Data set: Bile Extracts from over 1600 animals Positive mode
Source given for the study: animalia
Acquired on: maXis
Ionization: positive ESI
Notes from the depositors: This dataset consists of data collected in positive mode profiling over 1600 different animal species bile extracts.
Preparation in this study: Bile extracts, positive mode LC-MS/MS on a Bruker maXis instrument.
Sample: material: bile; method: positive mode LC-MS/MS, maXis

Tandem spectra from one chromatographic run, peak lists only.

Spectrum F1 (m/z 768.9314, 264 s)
175.1441:2
201.1635:2
208.0661:4
339.2619:5
464.1407:3
464.2813:100
465.2846:35
466.2849:10
482.2935:8
483.2715:2
483.3072:3
486.2621:3
502.2348:7
504.2786:4
522.2804:9

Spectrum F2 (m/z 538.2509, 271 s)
148.0011:4
163.1161:2
167.0564:4
177.1183:2
199.0456:2
210.1247:2
227.0768:2
242.1663:2
246.1850:2
249.1721:2
484.2469:2
500.2408:5
502.2326:15
503.1748:3
503.2537:5
520.2346:30
521.2429:10
522.1913:2
538.2482:100

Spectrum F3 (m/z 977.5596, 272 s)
126.0198:2
201.1633:4
208.0630:2
335.2357:5
336.2427:2
339.2632:3
342.1752:3
353.2482:13
354.2565:4
460.2508:9
464.2006:6
464.2833:89
465.2843:25
466.2803:10
478.1157:2
478.2609:100
479.2632:32
480.2006:2
480.2597:10
481.2715:2
482.2870:10
483.2807:3
500.3117:3

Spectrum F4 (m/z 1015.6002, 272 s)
201.1636:2
339.2677:3
464.2812:100
465.2862:33
466.2821:10
480.2768:15
481.2755:5
482.2937:14
483.2950:4
486.2646:6
487.2679:3
500.3090:3
504.2739:8
505.2832:3
522.2839:20
523.2861:8
524.2827:4
965.5153:5
966.5148:3
983.5161:2

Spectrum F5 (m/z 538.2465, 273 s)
148.0047:5
173.1334:1
187.1104:1
209.1012:2
237.1549:2
326.0598:2
335.2246:2
408.1744:1
478.1658:2
502.2129:8
503.2257:2
504.2153:3
518.1970:3
520.1423:4
520.2331:17
520.4415:2
521.2464:8
522.2293:3
538.2479:100

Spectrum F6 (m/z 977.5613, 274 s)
126.0237:4
201.1601:3
335.2361:8
339.2646:3
342.1675:3
353.2446:14
354.2467:3
460.2528:7
464.1629:3
464.2822:75
465.2867:29
466.2837:10
478.2611:100
479.2649:30
480.2652:10
482.2959:12
483.2937:4

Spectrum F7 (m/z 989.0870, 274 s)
464.2803:100
465.1925:2
465.2849:31
466.2475:5
466.2812:9
478.2634:66
479.2598:18
480.2583:6
482.2899:41
483.2925:14
484.2946:4
500.3012:15
501.3049:4
977.5640:2

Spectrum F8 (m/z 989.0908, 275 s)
464.2824:100
465.2830:29
466.2380:2
466.2868:7
467.2802:3
478.2623:54
479.2645:14
480.2568:7
482.2028:4
482.2920:37
483.2954:12
484.2902:4
500.3024:11
501.2945:3
502.2881:3

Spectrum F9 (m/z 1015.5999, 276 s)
201.1631:2
339.2656:4
464.2810:100
465.2850:34
466.2816:11
467.2810:2
480.2759:16
481.2759:5
482.2921:15
483.2936:5
486.2616:5
487.2657:2
500.2971:3
504.2730:7
505.2777:2
522.2852:19
523.2879:10
524.2911:4
965.5090:6
966.5135:2

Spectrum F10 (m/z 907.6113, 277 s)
201.1644:2
208.0619:3
339.2673:3
464.2818:100
465.2850:30
466.2839:9
482.2889:11
483.2903:3

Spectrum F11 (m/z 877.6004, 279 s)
201.1629:2
339.2657:3
378.2983:3
464.2809:100
465.2843:27
466.2828:8
482.2903:10
483.2955:3

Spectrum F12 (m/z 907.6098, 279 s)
175.1496:2
176.1545:2
189.1638:4
201.1637:4
208.0495:3
215.1808:5
339.2664:6
342.2789:7
343.2758:4
355.2842:2
360.2888:4
361.2872:2
372.2825:6
378.3027:9
379.3010:2
464.2820:100
465.2859:26
466.2857:10
467.2959:3
482.2857:5
483.3038:6
502.2375:2
504.2589:2
518.2071:5

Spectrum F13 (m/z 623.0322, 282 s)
125.9924:4
287.9483:4
289.9420:7
329.9609:4
331.9522:11
333.9491:4
351.9602:10
353.9525:4
393.9695:23
395.9673:5
413.9768:13
415.9716:14
455.9862:18
457.9833:6
475.9937:21
477.9897:40
478.9841:4
540.0051:100
541.0096:13
558.0158:35
559.0187:4
623.0317:96

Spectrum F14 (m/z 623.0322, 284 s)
269.9357:4
287.9464:6
289.9434:7
290.9233:5
291.9389:4
329.9547:4
331.9539:13
333.9477:4
351.9598:10
353.9515:4
373.9592:4
393.9689:22
395.9657:5
413.9764:16
415.9710:15
455.9860:20
457.9835:7
475.9931:22
477.9899:38
478.9900:5
540.0054:100
541.0081:12
558.0160:30
559.0188:5
623.0316:97

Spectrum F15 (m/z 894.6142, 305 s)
161.1323:2
175.1470:2
180.1369:2
201.1624:3
215.1788:3
271.2029:2
321.2566:5
339.2675:16
340.2701:4
351.3031:11
352.3058:4
356.2930:100
357.2967:27
358.3011:3
369.3130:47
370.3172:13
374.3035:28
375.3077:8
387.3239:23
388.3271:6
405.3312:3
449.2693:5
464.2811:37
465.2838:15
466.2772:5
467.2807:31
468.2845:8
469.2782:2
482.2913:3
796.6490:2

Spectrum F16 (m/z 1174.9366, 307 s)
339.2716:6
340.2754:3
356.2053:3
356.2934:100
357.2195:3
357.2957:27
358.3015:4
374.3036:63
375.2565:2
375.3064:15
747.6010:3
748.6126:4
765.5466:3
765.6107:9
766.6238:7
783.5057:2
783.6288:27
784.6359:14
785.6313:5

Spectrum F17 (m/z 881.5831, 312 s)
147.1175:7
151.1118:4
177.1287:4
191.1798:4
201.1665:5
215.1776:4
231.2107:3
243.2101:6
253.1914:6
257.2335:4
271.2036:6
325.2475:10
329.1753:4
341.1718:6
342.1830:4
343.1880:4
343.2632:40
344.2639:11
351.3022:40
352.3039:8
355.1959:4
369.3121:100
370.3174:18
387.3259:20
388.3237:6
427.3126:3
449.2194:8
449.2756:20
450.2697:9
464.2822:17
465.2826:9
467.1901:5
467.2805:79
468.2151:4
468.2826:24
469.2731:7

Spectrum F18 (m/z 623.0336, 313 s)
125.9923:4
269.9354:6
274.9309:5
287.9429:5
289.9418:6
290.9286:3
291.9417:4
309.9508:3
329.9587:4
331.9490:12
333.9460:5
351.9592:8
353.9599:4
373.9591:4
393.9727:20
395.9663:4
413.9745:14
415.9678:12
455.9886:18
457.9879:5
475.9933:23
477.9905:39
478.9827:5
540.0067:100
541.0118:11
558.0167:36
559.0173:4
559.2609:17
560.2633:5
577.2697:4
623.0325:87

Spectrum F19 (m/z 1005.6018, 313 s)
201.1613:3
208.0691:4
215.1802:3
243.2086:3
253.2032:4
257.2160:3
271.2071:5
299.2399:4
339.2667:4
351.3018:26
352.2734:3
352.2977:4
369.3140:93
370.2696:4
370.3162:24
371.3210:5
383.3320:4
387.2661:5
387.3265:43
388.3197:12
405.3351:4
427.3241:4
449.2724:21
450.2780:8
464.2797:75
465.2138:4
465.2829:26
466.2843:9
467.1313:3
467.1920:6
467.2810:100
468.2808:27
469.2751:7
482.2913:10
483.3000:4
484.2793:3

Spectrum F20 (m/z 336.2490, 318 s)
95.0456:5
110.0997:6
119.0772:6
133.0993:6
143.0844:6
145.0429:6
145.1013:7
156.0866:5
161.1215:9
175.1382:7
197.1430:6
199.9651:7
208.0868:6
208.1306:64
209.1341:22
213.1127:6
279.0636:7
295.2156:6
336.2489:100

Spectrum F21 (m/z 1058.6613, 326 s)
381.3102:2
383.3222:9
384.3386:3
401.3409:4
423.3147:3
441.2002:2
441.3316:84
442.2607:2
442.3344:27
443.3395:4
459.3429:20
460.3469:7
481.2906:4
504.3124:7
505.3245:3
506.3278:100
507.3305:32
508.3287:7
509.3302:2
524.3381:9
525.3384:3
539.2915:5
564.3211:3
859.6848:3
877.6813:3
878.6918:2

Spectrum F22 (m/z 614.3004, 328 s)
161.1350:8
173.1277:9
227.1805:8
245.1881:8
253.1867:10
255.2141:16
257.2195:9
365.3244:14
383.3306:30
384.3275:9
437.2512:17
441.3394:9
453.2377:9
455.2178:17
455.2578:28
456.2574:8
457.2412:9
473.2719:40
474.2805:20
487.2372:12
491.2797:18
535.2123:9
536.1992:8
553.2170:22
555.2594:14
556.2664:10
571.2357:50
572.2490:18
573.1956:12
573.2805:100
574.2719:31
589.1940:9
589.2515:22
590.2448:12
591.2439:13
591.2848:22

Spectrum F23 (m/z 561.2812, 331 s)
121.1016:3
126.0210:3
142.9379:100
143.9388:2
144.9344:7
148.0032:11
160.9515:4
161.1341:3
201.1624:4
222.0747:2
257.2305:4
367.3418:2
383.3304:2
441.3319:10
442.3462:5
504.3145:2
507.3439:2
526.2384:3
526.3036:2
527.2930:3
528.3085:8
561.2772:22

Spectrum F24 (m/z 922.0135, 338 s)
135.1192:3
176.8704:2
199.0201:3
201.1666:2
253.7806:2
293.2708:3
309.2332:2
317.1111:2
383.3288:2
384.3042:2
397.3055:4
398.2974:2
415.3194:6
416.2995:3
424.2253:2
426.3639:2
441.3015:3
441.3383:5
445.3232:4
464.2898:11
465.2938:3
466.1695:2
466.2871:3
471.2241:2
473.3218:43
474.2163:3
474.3203:12
497.2951:2
499.1963:2
499.3361:2
504.2748:2
531.2983:2
544.3016:3
608.2466:2
789.9988:4
922.0154:100

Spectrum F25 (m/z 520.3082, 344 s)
104.1048:7
107.0854:5
109.1028:4
119.0867:3
126.0229:6
133.1013:3
135.1185:7
145.1024:4
147.1153:3
148.0047:8
157.1062:3
159.1169:5
161.0967:5
161.1281:3
173.0924:3
175.1117:5
175.1465:3
177.1312:5
184.0729:100
185.0762:5
185.1320:4
187.1463:3
201.1651:3
211.1510:4
215.1431:4
227.1410:4
250.1102:5
259.2059:6
269.1908:6
367.2943:10
377.2850:8
384.2218:3
395.2942:16
396.2893:4
486.2595:6
502.3082:5

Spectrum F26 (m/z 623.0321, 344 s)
245.9383:4
247.9350:4
269.9385:4
289.9457:7
290.9311:5
291.9373:5
311.9487:4
329.9566:6
331.9524:13
351.9578:10
352.9409:4
353.9539:5
373.9647:5
391.9755:5
393.9708:23
395.9672:7
413.9757:16
415.9693:15
455.9861:24
457.9834:6
475.9943:24
477.9906:39
478.9901:6
540.0055:99
541.0108:13
558.0189:37
623.0311:100

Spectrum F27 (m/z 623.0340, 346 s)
248.9777:3
269.9343:5
274.9347:4
287.9474:6
289.9427:6
290.9266:4
291.9386:4
292.9064:3
331.9523:11
333.9500:4
349.9574:3
351.9546:9
352.9507:4
353.9594:4
354.9432:5
371.9715:3
373.9539:4
393.9692:23
395.9661:6
411.9826:4
413.9749:13
415.9734:16
455.9893:23
457.9781:7
475.9942:23
477.9859:40
478.9904:5
540.0053:100
541.0107:12
558.0162:30
559.0042:4
623.0314:94

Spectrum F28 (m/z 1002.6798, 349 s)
104.1070:20
105.1148:4
149.0943:3
184.0715:9
185.0771:4
361.2827:3
383.2553:3
383.3192:3
459.3472:7
464.2537:3
464.2891:5
466.2896:3
486.2488:3
490.2660:5
502.2653:5
505.2792:2
507.2478:52
508.1716:3
508.2512:13
509.2353:3
534.2015:2
544.2707:7
544.3182:4
546.3605:3
550.3176:5
562.3323:3
563.2524:3
566.2328:7
566.3203:100
567.3253:33
568.0784:3
568.2108:3
568.3319:26
569.3382:15
570.3231:3
590.3196:4

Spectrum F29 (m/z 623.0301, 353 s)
98.9826:5
119.0846:5
125.9920:6
129.0559:4
133.1010:6
147.1163:4
155.0110:6
171.1148:4
203.1812:4
261.0333:5
269.2303:4
269.9375:4
287.2321:5
289.9416:9
290.9338:5
292.9209:4
329.9622:4
331.9496:11
351.9580:10
353.9583:9
361.2749:20
362.2778:5
373.9733:4
393.9683:23
395.9666:4
413.9754:18
415.9712:14
455.9877:21
457.9861:7
475.9917:22
477.9885:38
478.9799:4
540.0052:100
541.0048:15
558.0156:30
623.0283:83

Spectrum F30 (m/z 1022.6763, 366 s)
104.1066:8
105.1091:3
184.0747:33
185.0708:2
339.2917:3
367.3314:11
368.3396:9
385.3431:6
386.3455:5
407.3260:14
408.3220:3
420.3735:6
421.3795:4
425.1895:2
425.3353:66
426.2777:3
426.3449:14
443.2366:3
443.3481:50
444.2738:3
444.3530:15
465.2954:6
466.2990:3
486.2646:2
504.2398:2
504.3412:6
505.3000:12
506.3046:3
522.3541:100
523.2913:12
523.3602:35
524.2933:5
524.3628:5

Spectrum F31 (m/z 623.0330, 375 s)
125.9932:4
204.9761:5
269.9355:4
274.9329:3
287.9423:4
289.9446:8
290.9241:5
291.9388:3
311.9505:4
329.9574:6
331.9532:15
333.9475:5
349.9665:4
351.9596:9
353.9581:7
373.9664:4
391.9745:4
393.9711:24
395.9509:4
411.9816:3
413.9753:16
415.9730:13
455.9897:18
456.9891:4
457.9793:5
475.9306:4
475.9900:23
477.9897:44
478.9780:7
494.0031:3
540.0067:100
541.0117:13
558.0210:35
559.0122:4
621.3056:5
623.0312:90

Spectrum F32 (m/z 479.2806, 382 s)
109.0993:3
121.1023:3
133.0990:7
135.1153:4
137.1347:4
147.0832:3
147.1125:5
149.0972:5
149.1275:5
161.0972:12
161.1320:12
162.0933:3
162.1287:4
163.1111:3
163.1503:3
164.1141:3
171.1157:3
173.0967:6
175.1145:9
175.1467:4
176.1181:3
185.1342:3
189.1275:3
189.1634:8
197.1315:3
229.1621:4
245.2255:23
269.1904:3
297.2187:4
323.2680:3
341.3033:4
381.3133:100
382.3148:24
383.3228:5
399.3254:3
479.2838:4

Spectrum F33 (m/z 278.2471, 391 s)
95.0860:5
97.0700:3
100.0264:3
107.0818:4
109.1027:12
117.0674:3
119.0936:4
120.0890:7
121.0286:15
121.0977:11
122.0819:3
129.0691:6
131.0886:5
132.0739:3
135.0746:3
140.1042:5
145.1023:6
147.0796:3
149.0229:100
150.0285:9
151.0277:3
151.1476:4
176.1456:4
177.1643:3
184.0758:3
219.0582:6
243.2154:3
261.2110:4

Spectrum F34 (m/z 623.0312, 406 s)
247.9366:3
248.9781:6
267.9470:4
269.9397:4
287.9500:5
289.9438:11
290.0035:4
290.9239:5
291.9312:6
292.9212:4
309.9498:5
331.9520:13
333.9548:5
351.9563:10
352.9453:4
353.9488:6
354.9522:3
373.9628:5
393.9680:23
395.9508:4
413.9776:18
415.9714:15
416.9619:4
455.9803:13
457.9842:7
475.9921:22
476.9872:4
477.9159:6
477.9875:37
539.9045:6
540.0052:97
540.9490:4
541.0151:10
558.0187:28
559.0338:4
623.0344:100

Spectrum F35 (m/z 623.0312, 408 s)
168.0040:3
243.9359:4
269.9313:7
274.9345:5
285.9480:3
287.9474:5
289.9414:9
290.9251:3
311.9530:3
329.9568:3
331.9536:14
333.9558:4
349.9612:4
351.9585:13
353.9531:5
371.9627:3
373.9709:4
391.9625:4
393.9697:23
394.9742:4
395.9649:4
413.9735:18
415.9704:18
455.9908:20
457.9855:9
475.9126:3
475.9944:22
476.9937:4
477.9901:42
478.9507:3
478.9798:5
540.0046:100
541.0119:13
558.0123:30
559.0218:5
623.0327:89

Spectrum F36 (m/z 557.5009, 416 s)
105.0721:6
133.0931:5
177.1263:6
184.0680:5
185.0645:5
261.0459:5
277.2215:5
279.1659:6
290.2448:100
291.2387:19
300.2293:7
302.2281:5
357.1581:6
459.0529:5
478.3297:5

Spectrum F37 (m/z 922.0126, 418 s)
146.9845:9
184.0851:6
201.1676:6
216.9250:5
241.0617:7
270.9743:5
302.2421:19
303.2520:6
322.9784:6
357.1477:5
644.0167:6
740.4414:5
743.5355:5
781.5706:6
782.5558:7
783.5549:11
784.5698:6
789.9679:6
790.0157:6
922.0121:100

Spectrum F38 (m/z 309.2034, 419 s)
210.0808:7
211.0565:6
239.0604:8
259.0694:17
264.0521:13
279.0018:5
279.0717:100

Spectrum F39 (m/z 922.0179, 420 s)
146.9775:8
164.9951:4
196.0871:5
271.2126:5
301.1376:9
302.2275:4
303.2390:5
303.2725:4
347.2005:6
542.4796:5
599.4849:9
600.5001:5
644.0229:6
783.5549:10
922.0218:100

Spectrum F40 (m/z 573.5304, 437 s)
226.9547:3
270.2838:2
291.2275:2
292.2559:26
293.2664:6
295.1701:2
304.1768:4
304.2592:100
305.2148:3
305.2645:27
306.2714:4
